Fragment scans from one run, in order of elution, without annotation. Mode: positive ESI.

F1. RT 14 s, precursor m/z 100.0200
57.935, 3
58.933, 3
58.954, 3
58.998, 92
59.941, 7
59.999, 5
77.008, 71
78.009, 4
82.014, 100
83.014, 4
95.019, 13

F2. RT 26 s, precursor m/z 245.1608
55.055, 22
60.056, 14
70.065, 74
72.081, 15
83.049, 15
84.081, 70
86.060, 17
100.076, 100
101.060, 59
102.091, 18
112.087, 15
115.086, 34
116.071, 49
118.086, 28
128.071, 26
128.107, 19
130.086, 25
146.027, 17
146.093, 19
158.092, 63
168.102, 14
175.119, 59
182.118, 17
185.128, 28
186.112, 69
200.128, 41
210.113, 17
228.134, 28

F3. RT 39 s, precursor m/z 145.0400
56.965, 1
72.081, 3
78.997, 1
84.960, 31
87.044, 3
97.007, 7
98.096, 1
99.044, 2
100.112, 2
102.970, 5
103.054, 6
104.009, 2
105.070, 1
117.070, 1
118.065, 1
121.966, 4
122.019, 100
126.037, 3

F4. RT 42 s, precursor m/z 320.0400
84.081, 3
86.096, 3
97.095, 2
133.956, 2
138.995, 2
168.057, 19
175.031, 11
193.041, 4
203.026, 100
204.030, 12
204.058, 3
205.041, 11
221.036, 13
243.136, 2
257.004, 2
284.998, 7
305.802, 2

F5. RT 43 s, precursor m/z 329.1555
54.936, 6
84.081, 25
133.031, 9
316.785, 8
329.154, 100

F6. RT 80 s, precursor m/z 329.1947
110.071, 12
202.835, 6
215.960, 7
282.183, 6
329.192, 100

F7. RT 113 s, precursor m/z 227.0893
55.055, 3
101.060, 7
126.055, 14
145.864, 2
227.089, 100

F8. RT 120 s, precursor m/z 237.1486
84.081, 51
121.065, 100
135.080, 83
137.107, 100

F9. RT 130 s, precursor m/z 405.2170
82.920, 2
84.081, 35
132.084, 100
136.062, 3
224.938, 2
225.857, 3
318.055, 2
405.221, 15

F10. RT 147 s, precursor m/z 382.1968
57.051, 3
95.060, 4
110.071, 22
151.081, 4
180.102, 6
183.113, 7
191.047, 4
240.183, 8
249.267, 4
300.171, 5
318.179, 9
336.191, 100
337.196, 6
382.191, 83

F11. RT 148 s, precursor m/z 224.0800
67.055, 8
95.049, 1
125.015, 94
126.018, 2
138.010, 2
138.994, 4
141.010, 2
151.031, 4
153.070, 4
154.078, 4
163.031, 12
165.010, 5
165.047, 2
179.062, 61
180.066, 3
189.046, 10
206.073, 16
207.057, 100
208.061, 5
224.084, 18

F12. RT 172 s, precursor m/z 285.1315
55.055, 6
70.066, 11
81.069, 6
84.081, 10
109.065, 5
120.081, 6
161.095, 6
169.041, 6
170.083, 5
197.134, 8
219.978, 5
221.273, 6
266.211, 13
267.174, 7
285.130, 100

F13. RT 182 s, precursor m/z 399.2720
84.081, 2
91.090, 1
116.071, 2
190.982, 2
292.694, 2
324.288, 2
361.788, 2
381.188, 3
399.272, 100

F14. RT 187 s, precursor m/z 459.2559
84.081, 13
86.097, 6
89.060, 3
250.270, 4
344.327, 4
429.761, 4
459.258, 100

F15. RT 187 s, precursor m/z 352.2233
51.944, 34
79.055, 36
81.070, 44
84.081, 100
86.964, 43
91.054, 45
99.953, 45
116.071, 40
130.087, 51
165.173, 44
304.676, 43
316.228, 70
334.241, 77

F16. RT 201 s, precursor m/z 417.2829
84.081, 10
100.077, 3
182.101, 3
188.097, 3
417.282, 100

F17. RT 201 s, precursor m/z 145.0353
78.997, 2
84.960, 15
91.054, 1
97.008, 9
102.970, 2
103.054, 1
104.009, 3
105.070, 3
117.070, 5
121.966, 5
122.019, 100
130.078, 2
145.035, 2

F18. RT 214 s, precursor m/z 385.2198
55.055, 1
83.086, 1
84.081, 2
95.086, 2
107.085, 1
141.112, 1
220.134, 2
272.102, 1
343.951, 1
363.055, 1
385.220, 100

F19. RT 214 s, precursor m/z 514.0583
90.090, 3
115.032, 100
129.851, 3
141.011, 57
150.811, 4
168.022, 7
338.026, 30
426.711, 5

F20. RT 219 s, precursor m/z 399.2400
84.081, 7
109.101, 4
123.081, 5
131.076, 3
156.989, 3
165.802, 3
170.793, 3
289.904, 4
305.957, 4
321.833, 3
343.251, 4
381.264, 6
389.345, 4
399.235, 100

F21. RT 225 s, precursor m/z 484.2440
51.062, 2
84.081, 4
93.070, 3
110.071, 5
140.068, 3
187.937, 2
202.085, 3
359.161, 100
359.201, 4
360.163, 10
484.242, 11

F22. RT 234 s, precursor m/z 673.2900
124.076, 6
180.102, 100
268.337, 4
290.308, 4
303.170, 20
343.165, 7
344.173, 7
383.129, 54
428.345, 4
468.251, 8
618.145, 4
630.636, 4
639.373, 4

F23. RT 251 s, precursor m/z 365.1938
81.070, 5
84.081, 6
95.085, 4
303.192, 6
311.164, 4
315.241, 5
347.183, 7
363.437, 4
365.193, 100

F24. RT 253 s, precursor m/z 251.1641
67.054, 9
81.070, 41
93.070, 20
95.049, 20
95.086, 44
105.070, 19
107.085, 45
109.065, 11
109.101, 28
111.081, 17
119.086, 11
121.101, 18
123.080, 11
131.086, 8
133.101, 21
135.081, 32
135.117, 8
145.101, 22
147.117, 9
159.117, 19
173.133, 10
187.148, 36
191.143, 19
197.132, 22
205.159, 42
215.144, 32
233.154, 100
251.162, 99

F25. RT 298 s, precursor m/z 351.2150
67.054, 3
81.070, 4
115.032, 100
116.879, 4
141.012, 37
189.781, 4
210.110, 3
275.170, 4
289.052, 3
351.213, 69

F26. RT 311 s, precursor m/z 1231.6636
58.009, 2
180.102, 2
224.059, 9
224.079, 2
242.069, 3
331.131, 13
347.127, 12
348.132, 3
349.143, 100
350.145, 14
367.155, 25
368.156, 3
385.144, 12
393.097, 2
456.216, 4
510.228, 11
624.796, 2
635.310, 3
739.266, 2
853.067, 2
924.770, 2

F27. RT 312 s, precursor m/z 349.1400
93.087, 6
149.132, 6
221.128, 7
224.059, 89
239.179, 6
242.070, 51
331.133, 9
349.144, 100

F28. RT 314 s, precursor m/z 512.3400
94.989, 5
413.237, 10
431.248, 15
449.258, 13
466.255, 10
467.269, 11
471.308, 12
512.339, 100

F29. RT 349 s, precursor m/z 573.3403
146.057, 18
148.073, 20
162.112, 4
165.132, 2
178.808, 2
202.084, 100
203.088, 3
281.159, 3
282.337, 2
315.167, 67
316.172, 4
327.167, 38
328.171, 2
573.340, 10

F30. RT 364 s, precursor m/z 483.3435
73.942, 4
80.976, 4
89.117, 4
278.264, 5
390.257, 4
483.344, 100

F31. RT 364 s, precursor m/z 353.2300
84.097, 2
131.834, 2
254.255, 3
327.836, 3
353.230, 100

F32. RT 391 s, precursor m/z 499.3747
61.361, 5
72.624, 6
76.610, 8
91.703, 6
93.410, 7
105.070, 26
110.746, 7
150.251, 7
195.639, 7
242.701, 7
443.917, 8
499.379, 100

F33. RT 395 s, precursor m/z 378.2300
98.992, 4
195.832, 4
198.968, 9
199.135, 4
221.118, 4
243.090, 19
265.285, 4
295.837, 5
319.194, 42
337.112, 6
337.205, 100
338.211, 5
355.124, 5
355.217, 41

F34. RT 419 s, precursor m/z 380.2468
81.896, 1
137.077, 1
189.006, 2
196.023, 1
203.021, 1
215.115, 1
314.116, 1
321.210, 52
322.212, 5
336.170, 3
337.178, 2
338.187, 8
339.220, 100
340.222, 9
356.196, 2
357.231, 46
358.234, 3
375.239, 3
380.248, 3

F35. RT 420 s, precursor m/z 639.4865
51.288, 5
59.590, 6
71.143, 6
96.341, 6
321.210, 39
339.220, 100
357.232, 62

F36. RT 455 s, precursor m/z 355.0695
61.011, 6
73.047, 36
75.027, 7
77.006, 6
79.021, 8
91.057, 100
93.037, 17
95.016, 18
117.073, 13
131.089, 13
145.103, 3
268.978, 4
285.009, 61
286.010, 5
313.294, 6
340.796, 3
355.071, 31

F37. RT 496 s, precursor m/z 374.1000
53.909, 2
63.951, 3
73.047, 44
74.046, 3
75.044, 3
91.057, 100
92.057, 18
93.054, 27
139.969, 3
270.974, 5
285.009, 7
286.009, 7
287.006, 46
288.008, 17
347.808, 4
357.068, 18
358.069, 16

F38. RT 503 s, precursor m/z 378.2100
56.995, 5
72.938, 7
165.125, 6
333.151, 9
335.167, 53
337.182, 100
355.192, 68
371.857, 6

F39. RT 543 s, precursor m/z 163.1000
55.935, 3
71.930, 5
71.940, 1
72.937, 35
89.940, 3
90.948, 15
99.948, 3
107.950, 1
108.958, 1
112.967, 1
113.964, 100
122.071, 4
123.079, 1
123.092, 1
125.961, 1
131.974, 40
133.953, 4
136.087, 1
140.973, 2
154.990, 4
163.098, 42

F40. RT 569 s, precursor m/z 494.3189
57.070, 33
74.004, 4
253.043, 65
309.104, 68
342.389, 4
365.167, 100
366.171, 7
369.964, 5
411.898, 5
421.231, 29
486.078, 5

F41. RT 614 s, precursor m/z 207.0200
56.950, 1
100.018, 1
115.964, 100
116.972, 5
133.975, 31
156.991, 2
165.991, 8
184.001, 10

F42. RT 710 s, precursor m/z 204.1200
72.937, 8
90.947, 3
111.968, 1
112.966, 8
113.964, 100
122.071, 5
130.977, 3
131.974, 39
146.071, 2
154.990, 8
162.102, 2
163.097, 4
187.098, 3

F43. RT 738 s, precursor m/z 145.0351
62.929, 6
78.997, 3
84.960, 20
97.008, 9
102.948, 1
102.970, 4
103.955, 2
104.009, 2
120.024, 1
121.966, 28
122.019, 100
123.023, 2
126.956, 2
145.035, 2

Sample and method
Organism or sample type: Mus musculus
Acquired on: Q Exactive
Material: stool
Sleep: sleep deprivation
Time: surgery
Latitude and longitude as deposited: 42.06 N, 87.67 W
Method: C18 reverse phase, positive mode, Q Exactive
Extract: methanol-water (1:1)
Treatment: BBS (control)
Strain: C57BL/6N
Title: ONR Primary - Stool
Accession: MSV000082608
